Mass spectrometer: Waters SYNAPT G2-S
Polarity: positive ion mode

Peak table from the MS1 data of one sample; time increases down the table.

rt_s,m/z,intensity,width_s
1258,200.170,2.7e2,4
1258,250.085,3.3e2,6
1258,325.208,2.5e2,3
1258,328.352,2.2e2,2
1258,232.075,4.1e2,1
1258,304.298,2.6e2,3
1258,595.312,2.4e2,1
1258,411.020,2.6e2,1
1259,429.292,2.9e2,3
1259,269.096,4.6e2,7
1259,233.078,3.3e2,1
1259,327.250,3.3e2,2
1259,243.134,2.4e2,4
1259,523.254,3.0e2,1
1259,293.205,2.4e2,3
1260,487.622,2.4e2,1
1260,341.088,4.3e2,3
1260,309.274,2.4e2,3
1260,471.320,2.3e2,3
1260,232.073,5.0e2,3
1260,427.134,3.8e2,4
1260,171.148,2.1e2,6
1260,405.278,2.2e2,3
1261,139.987,4.1e2,5
1261,628.318,3.3e2,3
1261,235.166,2.7e2,11
1261,135.926,2.6e2,2
1262,371.181,4.4e2,3
1262,400.356,3.6e2,4
1262,325.209,3.1e2,3
1262,187.145,2.3e2,3
1262,113.096,2.3e2,3
1263,396.540,3.7e2,11
1263,257.189,3.6e2,3
1263,516.421,2.4e2,8
1263,283.308,2.1e2,4
1263,402.359,2.2e2,2
1263,136.060,3.6e2,1
1263,351.243,2.5e2,2
1263,523.257,2.2e2,3
